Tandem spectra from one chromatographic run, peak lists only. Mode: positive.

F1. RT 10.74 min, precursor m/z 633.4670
68.9186 5
155.0776 5
282.2591 5
337.1148 4
519.2758 4
521.2975 6
522.3197 5
620.3951 5
631.4333 7
633.4680 100

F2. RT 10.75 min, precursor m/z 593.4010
167.0708 9
193.0527 6
213.0760 15
421.2627 4
479.2707 7
481.2834 7
590.4492 13
591.3864 50
591.4523 12
593.4017 100

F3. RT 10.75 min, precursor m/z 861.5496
415.1750 83
471.2390 93
472.2394 30
527.3005 100
528.3043 36
637.2989 29
693.3648 57
694.3643 27
749.4263 75
750.4294 33

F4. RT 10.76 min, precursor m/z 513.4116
182.1208 3
290.2745 3
304.2840 3
305.2928 6
319.3054 5
455.3577 3
510.4743 3
511.3909 5
511.4987 3
513.4128 100

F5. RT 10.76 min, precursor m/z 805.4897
163.1131 39
184.0741 100
415.1763 76
471.2362 59
527.3013 60
528.3004 29
581.2377 24
637.3004 27
640.6259 19
693.3619 23

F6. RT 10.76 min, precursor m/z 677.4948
237.0747 4
239.0903 6
294.1348 5
335.2244 5
361.2355 4
391.2812 4
477.3135 4
674.4644 14
675.4680 28
677.4951 100

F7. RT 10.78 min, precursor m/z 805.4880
149.0602 22
163.1125 28
184.0747 100
415.1758 72
471.2391 71
527.2990 77
528.3026 30
581.2336 26
637.2990 41
693.3633 49

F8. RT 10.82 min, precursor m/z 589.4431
137.0647 2
165.0550 2
211.0605 4
335.2283 2
367.1367 3
419.2400 2
463.3042 3
479.2618 3
587.5909 2
589.4450 100

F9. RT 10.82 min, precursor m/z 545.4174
95.0838 3
171.0592 3
206.1593 3
347.1826 3
419.2788 4
542.5475 29
543.3905 3
543.5107 3
543.5551 9
545.4185 100

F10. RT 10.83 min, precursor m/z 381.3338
105.0704 3
135.1209 2
145.1032 3
147.1166 3
197.1366 2
210.1374 2
211.1447 3
225.1692 3
365.3250 4
381.3351 100

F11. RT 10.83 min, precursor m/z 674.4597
184.0734 18
186.0869 21
223.0957 15
269.1066 14
293.1722 29
477.3172 23
478.3311 15
529.3743 15
672.5430 49
674.4604 100

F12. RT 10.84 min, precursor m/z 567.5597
147.0823 11
184.0745 16
211.0627 24
250.1046 12
267.1257 13
315.1842 8
441.3121 18
441.4213 10
442.3224 12
567.5649 100

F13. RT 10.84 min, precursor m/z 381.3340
47.9697 3
132.9634 3
145.1079 3
199.1491 6
211.1577 3
217.1940 3
229.2026 4
323.2775 3
365.3226 4
381.3346 100

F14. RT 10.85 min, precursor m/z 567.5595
211.0617 9
240.1977 6
282.2709 9
315.1782 8
318.2941 8
386.3667 7
413.2990 6
527.2584 6
565.5205 7
567.5598 100

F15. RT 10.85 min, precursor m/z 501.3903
150.1070 7
167.0321 10
243.1210 7
259.1141 6
353.2345 9
441.2831 7
445.7772 8
489.3454 8
499.3577 8
501.3901 100

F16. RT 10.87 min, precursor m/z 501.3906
167.0408 10
169.0504 10
187.0572 11
249.1096 10
249.1504 9
459.3199 9
498.3857 11
499.3148 9
499.3634 10
501.3929 100

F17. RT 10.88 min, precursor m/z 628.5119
247.2079 49
272.1996 65
432.2279 68
485.3476 98
486.3513 65
545.3581 47
611.4853 56
612.4919 60
626.4069 45
628.5085 100

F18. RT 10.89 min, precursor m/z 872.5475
184.0733 14
326.1780 9
344.1871 23
372.1811 15
390.1942 11
450.2206 9
605.3962 10
813.5521 11
868.5969 9
872.5472 100

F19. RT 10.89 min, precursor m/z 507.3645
137.1349 6
332.3364 6
354.8203 6
393.2238 6
467.8210 4
504.4188 7
505.3498 30
507.3669 100

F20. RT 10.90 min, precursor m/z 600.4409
133.0653 14
179.0706 50
197.0828 19
207.0659 33
225.0763 100
281.1402 18
299.1464 23
411.2756 49
433.2548 17
493.2793 19

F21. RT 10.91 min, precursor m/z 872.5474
184.0712 12
326.1781 14
344.1852 10
372.1803 12
390.1884 19
812.5275 8
813.5236 11
813.5626 10
869.5935 8
872.5461 100

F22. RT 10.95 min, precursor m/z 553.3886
152.0674 4
282.2808 5
283.2621 4
300.2823 7
318.2087 4
354.3970 4
550.6410 5
551.3696 5
551.5219 9
553.3881 100

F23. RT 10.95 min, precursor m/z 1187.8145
184.0784 7
226.0773 6
414.8000 4
433.2566 5
546.3922 6
602.4370 23
603.4371 7
605.4028 100
606.4037 39
607.4059 29

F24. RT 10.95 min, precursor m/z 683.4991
184.0788 28
190.1597 24
244.1357 39
308.1492 62
494.3434 31
516.3248 24
519.3678 100
576.3517 38
628.4562 55
683.4974 80

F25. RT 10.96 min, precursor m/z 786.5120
184.0736 19
282.1486 10
300.1601 12
318.1712 16
328.1538 12
346.1648 27
666.4679 9
726.4923 19
727.4999 12
786.5126 100

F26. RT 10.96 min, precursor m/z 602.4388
161.0600 12
179.0708 17
207.0659 31
225.0760 56
433.2570 20
490.3139 19
493.2762 12
545.3821 24
600.4218 37
602.4387 100

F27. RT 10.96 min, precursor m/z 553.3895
100.0793 4
135.9868 5
270.2804 8
300.2865 6
550.3931 6
550.6257 9
551.3689 8
551.5201 9
551.6175 5
553.3888 100

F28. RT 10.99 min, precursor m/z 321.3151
109.1029 6
319.1780 8
319.2362 10
319.2615 5
321.3179 100

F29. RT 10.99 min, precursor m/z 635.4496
177.1628 8
218.2036 8
402.4269 9
409.1834 8
521.3098 8
523.3252 19
618.5244 10
633.4633 68
633.5815 10
635.4489 100

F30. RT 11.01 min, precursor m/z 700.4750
256.1341 9
274.1447 10
302.1381 6
320.1502 26
321.1533 6
528.3298 10
588.3510 7
640.4535 16
641.4561 7
700.4756 100

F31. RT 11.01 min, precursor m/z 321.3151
107.0879 8
277.2899 7
303.2606 5
303.3126 11
319.2157 6
319.2681 9
319.3010 11
321.3166 100

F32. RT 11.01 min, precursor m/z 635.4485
159.0897 5
409.1825 8
411.1955 9
521.3132 10
522.3259 8
523.3247 7
632.4644 6
633.4371 37
633.5490 6
635.4491 100

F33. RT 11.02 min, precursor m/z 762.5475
184.0737 96
254.1571 10
300.1609 9
364.1690 11
519.3640 8
705.5437 9
759.5674 20
760.5383 10
760.5768 11
762.5493 100

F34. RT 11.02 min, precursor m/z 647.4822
115.0850 4
337.1089 7
550.4833 7
643.5915 6
644.4869 5
644.5391 8
645.3779 4
645.4869 8
645.6710 4
647.4844 100

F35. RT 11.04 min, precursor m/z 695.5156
256.1341 38
274.1426 28
302.1418 33
320.1485 100
395.2236 20
506.3502 33
528.3275 79
588.3462 30
640.4526 71
692.5098 30

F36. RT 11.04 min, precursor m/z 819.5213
184.0736 78
259.0999 12
323.1205 13
519.3679 13
587.3626 14
759.5035 14
760.5099 17
816.5607 25
817.5596 14
819.5193 100

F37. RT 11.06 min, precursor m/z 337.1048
121.0998 4
177.1611 4
245.1274 6
256.2678 15
321.3240 4
335.1783 7
335.2930 11
335.3312 17
337.1042 100

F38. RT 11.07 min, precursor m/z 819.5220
184.0737 100
264.2626 9
323.1079 9
519.3651 11
647.3682 13
759.4990 13
761.5190 9
816.5563 18
817.5593 21
819.5187 62

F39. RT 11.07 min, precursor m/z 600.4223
177.0877 91
225.0733 70
295.1889 42
376.1732 60
409.2894 43
455.3242 47
490.3197 57
519.3542 37
594.0545 37
600.4285 100

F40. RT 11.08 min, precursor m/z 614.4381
122.0977 6
184.0690 2
241.0661 2
390.1906 11
428.2417 3
446.2519 4
502.3151 29
503.3159 9
504.3174 3
614.4407 100

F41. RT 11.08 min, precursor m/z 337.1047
225.1529 7
291.3085 7
293.1716 8
303.3026 5
317.3124 5
318.3155 7
335.1266 5
335.1758 9
335.3320 10
337.1042 100

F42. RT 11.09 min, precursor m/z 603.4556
156.0746 15
177.0842 13
199.1017 10
208.0686 11
225.0688 12
337.0995 11
455.3241 8
600.4201 9
601.4450 25
603.4560 100

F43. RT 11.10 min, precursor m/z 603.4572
179.1088 7
187.0983 8
337.1038 8
381.2418 10
463.2976 9
503.3360 7
600.4121 9
601.4655 17
601.5458 11
603.4601 100

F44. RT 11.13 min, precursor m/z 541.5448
304.2843 4
316.2941 4
319.3081 6
331.3105 4
415.4085 2
530.1489 2
539.3727 5
539.4294 4
539.5250 2
541.5458 100

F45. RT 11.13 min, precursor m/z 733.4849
184.0733 46
279.0857 8
449.2150 13
561.3389 20
562.3396 9
621.3555 8
673.4675 29
674.4654 9
731.5211 7
733.4860 100

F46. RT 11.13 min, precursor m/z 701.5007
184.0755 10
256.1342 8
375.1908 7
376.1855 7
459.3178 22
488.3022 7
588.3486 6
589.3765 23
590.3858 9
701.5023 100

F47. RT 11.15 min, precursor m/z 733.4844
184.0730 22
279.0874 10
561.3368 20
562.3411 9
621.3613 8
673.4623 25
674.4636 8
730.5231 8
731.5255 11
733.4842 100

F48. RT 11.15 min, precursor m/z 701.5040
184.0749 14
247.1377 9
274.1381 9
302.1419 12
320.1475 10
459.3185 15
460.3054 10
589.3764 14
590.3837 9
701.5049 100

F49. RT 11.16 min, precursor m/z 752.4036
184.0767 5
693.3525 6
694.3529 4
695.3434 7
709.3795 100
710.3833 47
711.3787 73
712.3805 40
713.3823 11
750.5464 6

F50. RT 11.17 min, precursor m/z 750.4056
168.0778 3
184.0741 6
693.3514 6
695.3373 3
709.3804 100
710.3849 49
711.3809 55
712.3816 22
713.3832 5
748.5165 2

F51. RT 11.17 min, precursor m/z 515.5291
290.2720 5
304.2919 6
305.2944 6
306.2938 3
319.3117 10
332.3166 4
333.3290 3
499.5053 2
513.3946 3
515.5281 100

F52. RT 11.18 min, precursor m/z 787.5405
146.9850 14
168.0748 11
184.0726 56
346.1613 14
545.3668 17
675.4076 10
727.5230 21
728.5323 11
784.4926 11
787.5409 100

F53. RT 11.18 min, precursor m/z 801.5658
184.0728 70
185.0777 12
247.1008 15
540.3048 9
573.3336 10
725.5210 10
798.5919 14
799.5384 35
799.5977 16
801.5674 100

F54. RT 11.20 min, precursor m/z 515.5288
121.0762 2
290.2745 4
291.2743 3
304.2857 3
305.2928 6
318.3103 3
319.3118 6
446.2180 2
513.4135 3
515.5292 100

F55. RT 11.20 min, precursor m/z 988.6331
184.0770 8
375.1438 11
393.1635 11
414.1918 8
432.1924 11
477.2303 7
928.6138 19
985.6349 16
986.6237 27
988.6359 100

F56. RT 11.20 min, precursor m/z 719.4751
164.0724 11
506.3513 12
546.3304 10
607.3430 10
658.4621 17
716.5002 14
716.5396 10
716.9719 11
717.5046 10
719.4725 100

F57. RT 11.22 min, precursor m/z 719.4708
184.0718 14
336.2273 6
372.2277 6
495.2738 6
607.3390 18
687.5943 6
716.4997 15
716.6042 7
717.5359 16
719.4697 100

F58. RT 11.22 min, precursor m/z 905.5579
303.1241 28
309.1397 14
349.1282 28
405.1945 13
845.5326 20
846.5739 13
901.5803 14
902.5928 84
903.5997 92
905.5601 100

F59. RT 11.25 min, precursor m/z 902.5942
349.1272 14
388.1737 8
389.1844 7
406.1875 9
423.2129 8
842.5771 10
843.5793 9
899.5958 22
900.5913 35
902.5969 100

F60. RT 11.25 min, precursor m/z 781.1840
184.0739 28
337.1054 35
338.1111 12
343.0088 11
359.0261 10
361.0261 11
371.1005 13
777.5662 10
779.6318 12
781.1859 100

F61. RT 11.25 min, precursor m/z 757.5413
184.0725 9
332.1447 5
607.5886 6
696.3517 11
697.3589 6
711.3782 8
712.3808 100
713.3860 80
714.3843 16
757.5452 24

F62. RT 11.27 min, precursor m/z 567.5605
252.2762 2
316.2883 4
317.2939 2
344.3210 2
357.3344 4
358.3294 2
399.3760 4
469.4603 2
565.5692 4
567.5614 100

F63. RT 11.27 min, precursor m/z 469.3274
194.1896 4
276.2638 4
466.3150 4
467.2681 4
467.3634 4
469.3286 100

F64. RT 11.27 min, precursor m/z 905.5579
303.1254 9
331.1174 10
349.1266 25
367.1395 10
406.1870 9
842.5616 12
845.5377 11
902.5944 100
903.5979 28
905.5604 72

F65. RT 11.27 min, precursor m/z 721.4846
184.0774 14
221.0809 19
267.0872 23
268.0821 12
285.0999 18
549.3377 11
607.3445 13
718.6370 16
719.4678 100
721.4851 89

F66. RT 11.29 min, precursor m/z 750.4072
693.3497 4
709.3829 100
710.3867 41
711.3826 50
712.3829 17
713.3853 3

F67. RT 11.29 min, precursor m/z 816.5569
184.0748 27
305.1477 18
323.1151 88
753.5436 20
756.5388 23
759.5004 30
761.5030 17
813.5562 47
814.5498 81
816.5584 100

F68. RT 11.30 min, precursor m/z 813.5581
277.1042 23
305.1078 19
323.1128 19
362.1631 20
453.2466 18
644.4239 24
753.5386 37
754.5256 19
756.5411 20
813.5573 100

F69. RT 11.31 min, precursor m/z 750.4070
693.3502 3
709.3842 100
710.3858 44
711.3829 48
712.3849 19
713.3878 4

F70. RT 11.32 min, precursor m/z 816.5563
184.0728 22
277.1050 18
287.0947 19
305.1003 36
323.1150 44
756.5389 20
759.5024 37
813.5649 24
814.5546 47
816.5610 100

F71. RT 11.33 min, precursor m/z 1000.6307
398.2002 13
403.1299 8
444.1986 12
769.4714 9
880.5808 9
940.6146 9
942.6250 13
997.6695 8
998.7004 11
1000.6311 100

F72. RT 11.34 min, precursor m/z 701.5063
184.0742 7
311.2577 9
459.3207 9
460.3219 11
589.3884 8
590.3840 9
698.4889 20
698.9885 17
699.4810 10
701.5089 100

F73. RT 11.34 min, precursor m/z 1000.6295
421.1970 9
426.1896 8
427.1889 9
444.2025 15
482.2409 8
940.6033 10
941.6208 9
942.6518 10
997.6624 10
1000.6343 100

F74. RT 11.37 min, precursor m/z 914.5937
326.1739 11
354.1724 15
418.1839 31
474.2426 15
475.2498 14
854.5703 16
855.5956 12
889.6277 12
912.6333 12
914.5963 100

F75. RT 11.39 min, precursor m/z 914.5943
372.1823 11
400.1714 13
418.1873 14
419.1957 9
682.4286 9
854.5667 17
855.5897 10
856.5816 11
912.6433 10
914.5994 100

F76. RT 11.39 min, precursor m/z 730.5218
184.0740 28
207.1011 31
235.0986 28
279.0882 100
561.3382 38
621.3589 76
673.4647 92
674.4671 41
728.5119 38
730.5215 70

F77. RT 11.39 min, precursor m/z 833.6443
272.1701 11
282.2860 10
319.1193 9
652.6161 17
653.6300 11
670.6360 19
671.6271 12
829.5687 10
830.5934 15
833.6513 100

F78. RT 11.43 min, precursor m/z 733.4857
261.0765 7
279.0881 38
297.0989 10
561.3414 12
562.3443 7
621.3633 8
673.4664 19
674.4671 11
730.5241 9
733.4886 100

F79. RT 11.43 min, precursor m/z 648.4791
190.1241 18
245.1191 9
276.1575 10
286.1435 32
287.1429 12
347.1796 11
378.2273 21
406.2218 17
518.3531 10
648.4810 100

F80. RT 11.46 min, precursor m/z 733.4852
233.0825 7
239.0926 7
261.0770 7
279.0875 18
297.0984 7
561.3387 9
673.4643 11
674.4653 7
730.5258 11
733.4871 100

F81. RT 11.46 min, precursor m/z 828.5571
260.1608 9
309.2743 8
334.1664 15
374.1607 11
656.4136 10
658.4246 11
768.5411 16
769.5406 10
770.5500 12
828.5582 100

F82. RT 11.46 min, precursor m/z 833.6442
184.0750 13
295.1213 9
306.1722 16
334.1680 12
670.6349 10
770.5569 15
829.5660 26
830.5737 100
831.5798 62
833.6478 73

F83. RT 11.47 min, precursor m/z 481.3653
135.1173 8
212.1987 9
263.2096 7
264.2042 16
439.7934 7
450.4283 17
475.7309 6
479.2677 7
481.3682 100

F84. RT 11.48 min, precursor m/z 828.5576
334.1669 17
374.1613 22
392.1683 7
656.4123 7
716.4279 7
768.5437 18
770.5549 15
771.5514 9
825.5979 6
828.5601 100

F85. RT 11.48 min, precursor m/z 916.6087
321.1363 8
333.1934 6
360.1812 8
378.1906 10
418.1849 6
854.5740 5
855.5820 8
856.5825 9
914.5956 39
916.6107 100

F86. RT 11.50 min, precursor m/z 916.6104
321.1320 23
332.1890 15
360.1820 11
378.1902 14
400.1762 10
854.5806 10
856.5926 22
857.5915 13
914.5962 35
916.6094 100

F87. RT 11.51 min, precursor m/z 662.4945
130.1568 13
308.1776 14
337.1622 8
420.3112 18
438.2471 8
550.3748 23
553.3826 23
554.3962 13
659.4684 13
662.4959 100

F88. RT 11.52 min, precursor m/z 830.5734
277.1071 11
295.1183 13
334.1644 19
656.4106 9
658.4276 9
768.5387 10
770.5492 16
771.5583 8
828.5576 54
830.5746 100

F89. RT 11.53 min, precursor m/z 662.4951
225.0328 9
309.1903 9
336.1723 7
420.3131 21
421.3072 12
438.2414 9
550.3724 17
659.4634 10
660.4756 10
662.4966 100

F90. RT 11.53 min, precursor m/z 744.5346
152.0724 9
184.0748 12
630.3974 7
632.4143 14
633.4084 11
709.3797 26
740.6316 7
741.6026 13
742.5208 38
744.5395 100

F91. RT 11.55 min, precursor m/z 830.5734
277.1087 6
295.1197 18
306.1728 7
334.1658 19
352.1736 7
658.4274 6
768.5384 7
770.5559 13
828.5596 32
830.5753 100

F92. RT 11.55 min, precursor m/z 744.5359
205.0856 6
460.2697 6
520.2930 7
630.3994 10
631.4003 7
632.4084 19
687.4688 9
709.3824 12
742.5239 52
744.5410 100

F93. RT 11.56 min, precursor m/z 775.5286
168.0796 11
184.0705 14
233.1550 7
551.2865 12
552.3173 7
663.4058 17
664.4022 10
665.4101 8
773.6418 8
775.5330 100

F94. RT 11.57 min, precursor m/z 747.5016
205.0861 16
233.0816 9
251.0929 60
252.0958 10
575.3560 10
687.4793 12
709.3798 21
744.5367 25
745.5394 13
747.5010 100

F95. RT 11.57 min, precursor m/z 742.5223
205.0855 17
233.0847 12
251.0929 50
269.1039 17
630.3963 21
631.4041 11
632.4135 11
635.3797 14
687.4783 15
742.5225 100

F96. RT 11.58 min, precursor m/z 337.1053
159.0547 7
240.1515 8
320.2928 7
334.3278 5
335.1859 8
335.2200 6
335.3036 5
337.1071 100

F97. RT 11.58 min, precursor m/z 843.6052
217.1026 8
323.1588 21
435.2808 9
519.4153 11
650.4759 10
671.4667 12
731.4753 20
783.5811 22
784.5935 13
843.6023 100

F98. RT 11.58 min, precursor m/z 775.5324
146.1231 6
184.0751 8
581.4376 7
663.4127 14
664.4033 6
715.5261 7
772.5943 8
773.5677 6
773.6110 8
775.5327 100

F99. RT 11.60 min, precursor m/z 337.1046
256.2620 6
292.2767 6
321.3186 4
334.3425 4
335.2190 5
335.2980 7
337.1052 100

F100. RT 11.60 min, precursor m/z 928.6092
326.1772 9
344.1824 10
354.1685 12
372.1776 11
390.1911 14
868.5809 20
869.6068 12
870.6078 7
925.6528 6
928.6130 100

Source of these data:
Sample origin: Tunicata
Instrument: Bruker Maxis qTOF
Preparation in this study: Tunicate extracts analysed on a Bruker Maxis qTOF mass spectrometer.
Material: tunicate extract
Setting: South Africa marine collection
Method: Bruker Maxis qTOF
Project: South African Tunicate Collection
Keywords: Tunicates
